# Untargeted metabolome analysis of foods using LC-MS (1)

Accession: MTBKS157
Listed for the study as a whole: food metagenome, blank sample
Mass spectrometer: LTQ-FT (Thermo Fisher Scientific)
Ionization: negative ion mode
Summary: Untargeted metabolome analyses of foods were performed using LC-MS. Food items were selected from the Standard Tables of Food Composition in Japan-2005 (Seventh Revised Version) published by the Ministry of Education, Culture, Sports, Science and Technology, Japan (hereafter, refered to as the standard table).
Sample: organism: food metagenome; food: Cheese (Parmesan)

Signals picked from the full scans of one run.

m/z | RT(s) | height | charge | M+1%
847.306 | 655 | 1.3e5 | 1 | 27
647.106 | 655 | 1.3e5 | 1 | 17
731.228 | 655 | 1.2e5 | 1 | 22
831.328 | 655 | 8.2e4 | 1 | 31
915.295 | 656 | 1.2e5 | 1 | 26
815.193 | 656 | 1.2e5 | 1 | 21
983.283 | 656 | 1.1e5 | 1 | 34
1015.395 | 656 | 9.1e4 | 1 | 42
799.216 | 656 | 8.4e4 | 1 | 28
899.317 | 656 | 7.7e4 | 1 | 40
715.093 | 656 | 7.6e4 | 1 | 24
1083.383 | 656 | 7.6e4 | 1 | 41
685.235 | 658 | 1.6e5 | 1 | 25
517.148 | 658 | 1.5e5 | 1 | 15
349.061 | 658 | 1.0e5 | - | -
617.248 | 658 | 9.6e4 | 1 | 20
449.161 | 658 | 8.7e4 | 1 | 22
853.324 | 658 | 8.4e4 | 1 | 30
1021.411 | 658 | 7.6e4 | 1 | 40
785.335 | 658 | 7.5e4 | 1 | 24
585.135 | 660 | 2.8e5 | 1 | 18
653.122 | 660 | 2.3e5 | 1 | 16
821.210 | 660 | 2.0e5 | 1 | 21
753.222 | 660 | 1.9e5 | 1 | 30
417.048 | 660 | 1.6e5 | - | -
989.299 | 660 | 1.5e5 | 1 | 27
889.198 | 660 | 1.4e5 | 1 | 27
921.311 | 660 | 1.1e5 | 1 | 39
1057.287 | 660 | 9.5e4 | 1 | 37
1089.399 | 660 | 8.2e4 | - | -
721.110 | 662 | 2.6e5 | 1 | 17
621.010 | 662 | 1.9e5 | 1 | 15
789.098 | 662 | 1.8e5 | - | -
485.036 | 662 | 1.7e5 | 1 | 10
553.023 | 662 | 1.5e5 | 1 | 11
688.997 | 662 | 1.4e5 | - | -
957.186 | 662 | 1.0e5 | - | -
857.086 | 662 | 1.0e5 | - | -
594.099 | 662 | 9.7e4 | - | -
662.086 | 662 | 8.6e4 | - | -
1025.173 | 662 | 8.3e4 | - | -
830.175 | 662 | 7.2e4 | - | -
762.187 | 662 | 7.2e4 | - | -
730.074 | 662 | 7.0e4 | - | -
779.068 | 664 | 7.8e4 | - | -
562.956 | 671 | 7.6e4 | - | -
612.651 | 671 | 6.8e4 | - | -
882.569 | 677 | 7.4e4 | - | -
880.572 | 677 | 7.1e4 | - | -
690.533 | 678 | 7.8e4 | - | -
884.566 | 678 | 7.8e4 | - | -
802.454 | 678 | 7.3e4 | - | -
613.810 | 678 | 6.9e4 | - | -
628.578 | 678 | 6.8e4 | - | -
678.505 | 680 | 8.8e4 | - | -
796.419 | 682 | 1.8e5 | - | -
558.594 | 682 | 1.5e5 | - | -
502.632 | 682 | 1.4e5 | - | -
564.585 | 682 | 1.1e5 | - | -
798.416 | 682 | 9.7e4 | - | -
618.549 | 682 | 9.6e4 | 1 | 19
676.508 | 682 | 7.8e4 | - | -
454.702 | 682 | 7.6e4 | - | -
328.757 | 682 | 7.4e4 | - | -
794.422 | 684 | 1.9e5 | - | -
504.630 | 684 | 1.1e5 | - | -
444.674 | 684 | 9.7e4 | - | -
804.451 | 684 | 8.4e4 | - | -
326.759 | 684 | 8.4e4 | - | -
384.718 | 684 | 8.3e4 | - | -
512.661 | 684 | 6.9e4 | - | -
560.591 | 685 | 2.0e5 | - | -
562.588 | 685 | 1.8e5 | - | -
792.425 | 685 | 1.5e5 | - | -
500.635 | 685 | 1.1e5 | - | -
620.546 | 685 | 1.1e5 | - | -
270.798 | 685 | 8.9e4 | - | -
452.705 | 685 | 7.2e4 | - | -
446.671 | 685 | 7.1e4 | - | -
268.801 | 687 | 1.5e5 | - | -
570.620 | 687 | 9.6e4 | - | -
442.677 | 687 | 8.8e4 | - | -
266.804 | 687 | 8.6e4 | - | -
386.715 | 687 | 7.3e4 | - | -
568.623 | 687 | 7.2e4 | - | -
572.617 | 689 | 6.8e4 | - | -
843.105 | 699 | 8.9e4 | - | -
613.818 | 699 | 6.9e4 | - | -
964.836 | 701 | 8.4e4 | - | -
614.744 | 701 | 7.5e4 | - | -
967.431 | 701 | 7.2e4 | - | -
962.255 | 701 | 7.1e4 | - | -
750.211 | 701 | 7.1e4 | - | -
690.542 | 701 | 7.0e4 | - | -
517.720 | 701 | 6.8e4 | - | -
690.521 | 707 | 7.8e4 | - | -
586.038 | 711 | 1.0e5 | 1 | 15
608.021 | 711 | 7.9e4 | 1 | 18
474.962 | 711 | 7.6e4 | 1 | 6
315.081 | 713 | 1.1e5 | 1 | 12
337.063 | 713 | 1.0e5 | 1 | 13
359.045 | 713 | 1.0e5 | 1 | 13
506.098 | 713 | 7.7e4 | 1 | 15
275.078 | 738 | 8.2e4 | - | -
457.228 | 741 | 2.8e5 | 1 | 16
515.186 | 741 | 1.1e5 | 1 | 18
217.119 | 741 | 8.9e4 | 1 | 12
226.083 | 743 | 6.7e5 | 1 | 8
466.192 | 743 | 2.4e5 | 1 | 17
453.174 | 743 | 9.4e4 | - | -
217.119 | 743 | 8.3e4 | 1 | 13
475.156 | 745 | 1.9e5 | 1 | 17
524.150 | 745 | 7.8e4 | 1 | 19
400.231 | 751 | 8.1e4 | 1 | 16
256.130 | 779 | 1.4e5 | 1 | 10
585.193 | 779 | 1.3e5 | 1 | 15
303.084 | 779 | 7.9e4 | 1 | 9
773.368 | 779 | 7.1e4 | - | -
245.125 | 781 | 8.3e5 | 1 | 7
527.235 | 781 | 4.9e5 | 1 | 16
281.102 | 781 | 2.9e5 | 1 | 8
491.258 | 781 | 8.8e4 | - | -
387.225 | 781 | 8.0e4 | 1 | 20
245.125 | 782 | 6.9e5 | 1 | 8
734.238 | 799 | 2.9e5 | 1 | 28
217.083 | 799 | 9.6e4 | 1 | 14
495.182 | 801 | 4.5e6 | 1 | 16
699.257 | 801 | 6.5e5 | - | -
991.374 | 801 | 4.3e5 | 1 | 33
698.262 | 801 | 3.8e5 | 1 | 16
531.160 | 801 | 3.3e5 | 1 | 15
713.273 | 801 | 3.2e5 | 1 | 28
203.067 | 801 | 2.8e5 | 1 | 8
290.088 | 801 | 2.0e5 | 1 | 9
672.247 | 801 | 1.6e5 | 1 | 26
332.146 | 801 | 1.4e5 | 1 | 8
421.158 | 801 | 1.3e5 | - | -
711.258 | 801 | 8.9e4 | - | -
421.220 | 801 | 8.1e4 | - | -
805.433 | 801 | 7.3e4 | - | -
765.318 | 801 | 7.3e4 | - | -
535.263 | 801 | 7.0e4 | - | -
694.278 | 803 | 2.2e5 | 1 | 24
973.363 | 803 | 1.8e5 | 1 | 41
740.272 | 803 | 1.5e5 | 1 | 28
776.249 | 803 | 9.8e4 | 1 | 37
415.231 | 803 | 7.9e4 | 1 | 19
843.105 | 803 | 7.5e4 | - | -
614.747 | 803 | 7.0e4 | - | -
562.957 | 803 | 6.8e4 | - | -
1015.374 | 804 | 1.5e5 | 1 | 43
770.283 | 804 | 1.3e5 | 1 | 26
318.167 | 804 | 1.1e5 | - | -
257.078 | 806 | 1.1e5 | - | -
553.142 | 806 | 7.2e4 | - | -
279.060 | 820 | 3.3e5 | 1 | 9
498.072 | 820 | 8.9e4 | 1 | 19
649.096 | 820 | 7.0e4 | 1 | 27
430.084 | 822 | 4.6e5 | 1 | 14
581.109 | 822 | 3.5e5 | 1 | 21
732.132 | 822 | 1.8e5 | 1 | 23
883.157 | 822 | 8.1e4 | 1 | 36
488.043 | 829 | 8.0e4 | 1 | 16
537.193 | 838 | 6.2e5 | 1 | 19
218.067 | 849 | 1.9e5 | 1 | 8
218.067 | 854 | 2.0e5 | 1 | 8
218.067 | 860 | 1.0e5 | - | -
535.263 | 1128 | 1.4e5 | 1 | 23
217.083 | 1128 | 1.0e5 | - | -
332.146 | 1128 | 9.2e4 | - | -
698.261 | 1129 | 2.7e5 | 1 | 28
624.225 | 1129 | 1.3e5 | 1 | 23
421.220 | 1129 | 1.0e5 | 1 | 19
257.078 | 1131 | 1.3e5 | - | -
383.122 | 1131 | 8.8e4 | 1 | 18
646.207 | 1135 | 1.5e5 | 1 | 17
991.374 | 1135 | 7.0e4 | 1 | 46
495.182 | 1138 | 1.9e6 | 1 | 17
531.160 | 1138 | 1.0e5 | 1 | 18
553.142 | 1138 | 7.5e4 | 1 | 20
257.078 | 1157 | 9.4e4 | 1 | 8
537.193 | 1172 | 7.5e4 | 1 | 21
459.123 | 1195 | 2.5e5 | 1 | 14
218.067 | 1195 | 1.6e5 | 1 | 7
481.105 | 1195 | 8.9e4 | 1 | 14
431.128 | 1197 | 1.2e5 | 1 | 16
740.272 | 1224 | 8.0e4 | 1 | 27
537.193 | 1259 | 8.6e4 | 1 | 20
415.230 | 1361 | 2.8e5 | 1 | 14
973.361 | 1367 | 1.3e5 | 1 | 39
694.277 | 1399 | 2.0e5 | 1 | 25
934.474 | 1420 | 7.9e4 | 1 | 44
318.167 | 1428 | 4.6e5 | 1 | 9
770.282 | 1428 | 1.0e5 | 1 | 29
537.193 | 1454 | 2.0e6 | 1 | 23
573.170 | 1454 | 1.3e5 | 1 | 20
318.109 | 1475 | 2.0e5 | 1 | 11
277.086 | 1508 | 1.3e5 | 1 | 7
309.145 | 1508 | 6.9e4 | 1 | 13
1015.372 | 1535 | 1.4e5 | 1 | 41
268.130 | 1545 | 1.1e5 | 1 | 12
225.088 | 1549 | 8.2e4 | 1 | 10
683.266 | 1556 | 1.5e5 | 1 | 35
225.088 | 1556 | 7.4e4 | 1 | 11
513.231 | 1583 | 1.1e5 | 1 | 20
537.193 | 1629 | 2.0e5 | 1 | 20
736.288 | 1644 | 6.8e4 | 1 | 27
225.088 | 1669 | 1.1e5 | 1 | 8
451.183 | 1671 | 1.1e5 | 1 | 20
225.088 | 1674 | 1.1e5 | - | -
440.251 | 1681 | 9.2e4 | 1 | 19
537.193 | 1686 | 2.2e5 | 1 | 19
268.130 | 1689 | 9.4e4 | 1 | 11
442.230 | 1754 | 9.2e4 | 1 | 16
701.394 | 1756 | 3.0e5 | 1 | 26
632.340 | 1756 | 2.9e5 | 1 | 28
632.307 | 1776 | 2.0e5 | 1 | 23
259.130 | 1781 | 7.5e4 | - | -
259.130 | 1789 | 9.9e4 | 1 | 10
259.166 | 1802 | 7.0e4 | - | -
259.166 | 1813 | 7.9e4 | 1 | 10
412.220 | 1822 | 9.5e4 | 1 | 17
812.292 | 1841 | 2.0e5 | 1 | 31
639.361 | 1869 | 1.5e6 | 1 | 32
675.339 | 1869 | 9.5e4 | 1 | 26
1279.736 | 1869 | 8.6e4 | 1 | 69
541.262 | 1883 | 9.6e4 | 1 | 22
287.172 | 1893 | 7.0e4 | 1 | 12
960.489 | 1898 | 1.4e5 | 1 | 40
487.240 | 1903 | 4.4e5 | 1 | 20
350.172 | 1914 | 2.4e5 | 1 | 14
459.155 | 1916 | 1.3e5 | 1 | 15
339.167 | 1934 | 1.0e5 | 1 | 15
711.404 | 1936 | 2.1e5 | 1 | 30
287.172 | 1941 | 9.2e4 | 1 | 12
587.351 | 1943 | 4.5e5 | 1 | 25
259.130 | 1943 | 9.2e4 | 1 | 9
756.400 | 1945 | 1.1e5 | 1 | 29
422.193 | 1947 | 1.8e5 | 1 | 20
669.372 | 1952 | 7.7e5 | 1 | 30
882.447 | 1965 | 1.0e5 | 1 | 41
569.293 | 1971 | 4.6e5 | 1 | 23
459.155 | 1971 | 2.0e5 | 1 | 15
227.104 | 1976 | 1.3e5 | 1 | 8
455.214 | 1978 | 1.2e5 | 1 | 17
302.114 | 1983 | 1.9e5 | 1 | 14
961.474 | 1983 | 7.0e4 | 1 | 43
259.130 | 1985 | 2.6e5 | 1 | 10
519.267 | 1987 | 1.0e5 | 1 | 22
259.130 | 1989 | 2.8e5 | 1 | 10
407.172 | 1991 | 1.8e5 | 1 | 20
665.181 | 1993 | 1.0e5 | 1 | 32
259.076 | 1995 | 7.7e4 | 1 | 11
754.387 | 1999 | 4.1e5 | 1 | 32
291.099 | 1999 | 7.2e4 | 1 | 14
330.113 | 2001 | 1.4e5 | 1 | 13
293.151 | 2003 | 1.1e5 | 1 | 12
963.427 | 2012 | 9.7e4 | 1 | 43
259.076 | 2031 | 8.5e4 | - | -
1096.597 | 2033 | 8.8e4 | 1 | 56
698.335 | 2035 | 7.0e4 | 1 | 32
582.362 | 2037 | 1.1e5 | 1 | 28
764.419 | 2037 | 7.6e4 | 1 | 36
259.076 | 2044 | 1.7e5 | 1 | 10
899.398 | 2044 | 1.1e5 | 2 | 87
317.135 | 2044 | 8.0e4 | 1 | 15
291.099 | 2044 | 7.5e4 | 1 | 17
590.196 | 2049 | 8.6e4 | 1 | 22
330.113 | 2051 | 2.0e5 | 1 | 12
617.366 | 2057 | 9.8e4 | 1 | 31
358.198 | 2063 | 5.1e5 | 1 | 14
181.050 | 2063 | 6.8e4 | - | -
899.398 | 2072 | 1.0e5 | 2 | 98
1146.627 | 2072 | 8.2e4 | 1 | 58
754.387 | 2074 | 1.1e6 | 1 | 32
363.108 | 2074 | 2.6e5 | 1 | 16
995.531 | 2074 | 1.7e5 | 1 | 51
181.050 | 2074 | 1.3e5 | 1 | 12
181.051 | 2078 | 1.1e5 | 1 | 14
786.398 | 2090 | 3.2e5 | 1 | 29
349.107 | 2093 | 8.3e4 | 1 | 13
321.157 | 2100 | 1.0e5 | 1 | 13
293.114 | 2113 | 1.1e5 | 1 | 12
718.414 | 2113 | 6.9e4 | 1 | 34
904.444 | 2116 | 1.3e5 | 1 | 37
869.484 | 2126 | 1.2e5 | 1 | 32
511.267 | 2130 | 3.0e5 | 1 | 24
252.088 | 2137 | 7.5e4 | - | -
696.392 | 2141 | 1.5e6 | 1 | 32
293.151 | 2141 | 9.3e4 | 1 | 14
358.198 | 2143 | 3.0e5 | 1 | 14
810.436 | 2148 | 7.0e4 | 1 | 34
949.488 | 2150 | 9.4e4 | 1 | 40
753.295 | 2150 | 7.2e4 | 2 | 78
695.388 | 2152 | 2.5e5 | - | -
948.484 | 2152 | 7.5e4 | - | -
1124.573 | 2154 | 3.9e5 | 1 | 56
874.467 | 2154 | 2.2e5 | 1 | 42
505.182 | 2156 | 3.4e5 | 1 | 22
252.088 | 2158 | 7.1e5 | 1 | 9
954.933 | 2173 | 1.5e5 | 2 | 94
753.295 | 2173 | 1.5e5 | 2 | 61
508.314 | 2176 | 1.9e5 | 1 | 22
220.065 | 2176 | 1.4e5 | 1 | 7
252.088 | 2189 | 8.3e5 | - | -
252.087 | 2195 | 1.1e6 | 1 | 9
505.182 | 2195 | 7.1e5 | 1 | 23
473.159 | 2200 | 4.7e5 | 1 | 18
220.065 | 2202 | 3.6e5 | 1 | 9
626.315 | 2208 | 1.2e5 | 1 | 27
220.065 | 2210 | 5.1e5 | 1 | 7
631.309 | 2210 | 2.7e5 | 1 | 28
441.137 | 2210 | 2.5e5 | 1 | 15
220.065 | 2223 | 1.5e5 | - | -
188.093 | 2230 | 1.8e5 | - | -
1162.544 | 2232 | 9.2e4 | 2 | 114
854.424 | 2234 | 1.5e6 | 1 | 36
865.418 | 2238 | 9.2e5 | 1 | 40
656.341 | 2238 | 1.5e5 | 1 | 30
467.241 | 2238 | 8.3e4 | 1 | 25
188.093 | 2240 | 2.0e5 | 1 | 9
745.424 | 2242 | 2.7e5 | 1 | 33
377.193 | 2242 | 2.2e5 | - | -
842.376 | 2244 | 1.4e5 | 2 | 76
934.524 | 2244 | 7.3e4 | 1 | 52
188.093 | 2246 | 1.7e5 | - | -
399.175 | 2246 | 7.4e4 | 1 | 18
431.230 | 2249 | 1.1e5 | 1 | 22
1097.595 | 2277 | 1.8e5 | 1 | 53
847.409 | 2279 | 2.8e5 | 1 | 40
780.424 | 2279 | 1.5e5 | 1 | 35
1187.164 | 2287 | 1.3e5 | 2 | 130
1210.166 | 2287 | 9.8e4 | 2 | 138
1229.192 | 2290 | 9.0e4 | 2 | 163
1252.193 | 2290 | 7.3e4 | 2 | 188
505.194 | 2292 | 9.1e4 | 1 | 25
375.131 | 2292 | 7.8e4 | 1 | 17
666.382 | 2299 | 5.0e5 | 1 | 27
497.272 | 2326 | 8.5e4 | 1 | 22
858.918 | 2330 | 1.6e5 | 2 | 80
1249.731 | 2343 | 1.3e5 | 1 | 68
1295.735 | 2345 | 2.7e5 | 1 | 72
968.501 | 2345 | 1.4e5 | 1 | 50
600.299 | 2350 | 1.7e5 | 1 | 23
241.119 | 2350 | 1.7e5 | 1 | 11
483.246 | 2355 | 6.9e4 | 1 | 22
770.346 | 2357 | 7.1e4 | 1 | 34
864.457 | 2362 | 1.1e5 | 2 | 90
753.378 | 2371 | 1.5e5 | 1 | 31
1088.482 | 2380 | 1.3e5 | 2 | 111
657.324 | 2386 | 3.7e6 | 1 | 33
538.324 | 2390 | 1.8e5 | 1 | 26
541.277 | 2399 | 1.1e6 | 1 | 27
573.304 | 2399 | 7.9e4 | 1 | 28
551.284 | 2403 | 1.0e5 | 1 | 24
1138.569 | 2405 | 2.3e5 | 1 | 61
469.230 | 2407 | 1.4e5 | 1 | 24
961.996 | 2409 | 6.6e5 | 2 | 109
979.986 | 2409 | 8.0e4 | 2 | 104
1027.027 | 2409 | 7.4e4 | 2 | 111
985.000 | 2412 | 1.8e5 | 2 | 111
260.114 | 2412 | 1.0e5 | 1 | 10
663.335 | 2416 | 2.9e5 | 1 | 27
666.346 | 2418 | 1.1e5 | 1 | 29
642.289 | 2418 | 7.9e4 | 1 | 30
904.976 | 2421 | 1.2e5 | 2 | 98
1016.042 | 2423 | 1.6e5 | 2 | 113
1151.055 | 2432 | 1.1e5 | 2 | 116
241.119 | 2434 | 4.3e5 | 1 | 8
483.245 | 2434 | 4.1e5 | 1 | 20
903.469 | 2443 | 7.2e4 | 1 | 42
1005.505 | 2451 | 5.2e5 | 2 | 105
277.156 | 2456 | 1.6e5 | 1 | 14
1024.522 | 2461 | 2.6e5 | 1 | 57
883.420 | 2467 | 9.6e4 | 1 | 39
977.547 | 2471 | 1.0e5 | 1 | 61
1018.540 | 2476 | 1.3e5 | 2 | 119
1083.568 | 2479 | 1.0e5 | 2 | 115
738.327 | 2481 | 9.6e4 | 2 | 75
713.383 | 2484 | 1.7e5 | 1 | 28
1018.504 | 2486 | 7.9e4 | 1 | 48
709.816 | 2488 | 1.7e5 | 2 | 75
1204.565 | 2492 | 4.1e5 | 1 | 64
1077.594 | 2492 | 2.9e5 | 1 | 57
720.356 | 2492 | 2.0e5 | 1 | 30
1090.522 | 2506 | 3.1e6 | 1 | 58
967.980 | 2506 | 1.5e5 | 2 | 111
437.277 | 2506 | 1.5e5 | 1 | 22
874.450 | 2508 | 3.1e5 | 1 | 39
745.902 | 2515 | 7.2e4 | 2 | 67
963.550 | 2517 | 5.7e5 | 1 | 51
551.320 | 2520 | 2.1e5 | 1 | 26
1003.490 | 2522 | 1.0e5 | 1 | 57
1304.219 | 2526 | 1.7e5 | 2 | 141
753.413 | 2526 | 1.4e5 | 1 | 36
741.392 | 2532 | 1.3e5 | 1 | 36
1251.652 | 2534 | 2.4e5 | - | -
1368.740 | 2534 | 1.6e5 | 2 | 153
1230.721 | 2540 | 2.5e5 | 1 | 60
1121.568 | 2540 | 1.7e5 | 1 | 69
